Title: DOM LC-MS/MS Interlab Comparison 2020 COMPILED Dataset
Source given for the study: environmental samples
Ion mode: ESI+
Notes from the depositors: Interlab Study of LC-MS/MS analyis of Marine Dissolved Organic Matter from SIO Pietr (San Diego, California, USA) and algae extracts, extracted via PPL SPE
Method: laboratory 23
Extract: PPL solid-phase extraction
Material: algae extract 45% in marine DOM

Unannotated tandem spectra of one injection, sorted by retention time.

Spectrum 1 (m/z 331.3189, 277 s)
176.970	60
201.088	64
204.088	97
206.140	94
257.249	58
262.130	89
294.156	59
316.128	75
322.152	72
324.167	100

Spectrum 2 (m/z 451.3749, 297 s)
168.066	5
186.077	8
204.088	32
205.091	3
218.104	3
230.104	7
231.099	3
247.130	4
248.114	100
249.118	11
261.146	2
279.139	4
287.149	3
289.141	2
290.125	6
299.162	9
306.157	4
352.199	8
365.194	3
382.173	10
406.209	5

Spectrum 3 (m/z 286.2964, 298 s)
176.970	11
186.077	9
248.114	100

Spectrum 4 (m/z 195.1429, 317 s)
151.097	100
176.970	81
177.113	77

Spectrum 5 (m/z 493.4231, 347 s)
168.067	10
169.070	1
186.077	24
187.081	2
204.088	100
205.091	9
206.092	1
222.099	1
290.125	12
291.129	2
353.184	1
367.152	1
377.205	1
380.230	1

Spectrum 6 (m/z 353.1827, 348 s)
160.098	4
176.970	4
186.077	42
205.091	4
290.125	11
325.189	10
335.126	4
336.110	4
351.121	5
351.157	13
351.194	4
351.201	3
353.184	100

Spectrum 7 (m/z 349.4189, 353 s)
162.077	28
176.970	25
235.145	23
283.130	69
331.131	100
331.167	35
333.110	25
333.146	30
347.126	22
347.162	30

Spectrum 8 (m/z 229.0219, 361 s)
176.970	3
209.166	35
210.169	9
227.177	100

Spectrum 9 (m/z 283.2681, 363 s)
176.970	12
177.113	100
178.117	13
195.124	21
235.109	11
239.150	18
249.125	25
263.141	33
264.161	11
281.151	25

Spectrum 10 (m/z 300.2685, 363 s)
176.970	3
177.113	55
178.117	6
183.150	3
187.109	4
195.124	8
221.140	3
239.150	9
283.177	100
284.180	16
298.167	5
298.203	6

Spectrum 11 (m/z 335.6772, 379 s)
162.077	6
174.077	79
175.080	5
176.970	5
188.093	100
189.096	8
276.161	8
305.115	12
317.115	5
319.131	7
320.115	6
334.130	8
334.142	5
334.167	19

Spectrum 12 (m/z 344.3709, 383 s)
172.115	11
176.093	4
177.113	32
185.166	4
199.182	5
221.140	13
239.140	4
239.150	7
245.151	4
283.177	9
309.147	4
309.193	4
315.136	16
321.146	4
327.203	100
328.207	16
337.141	9
342.157	6
342.193	7
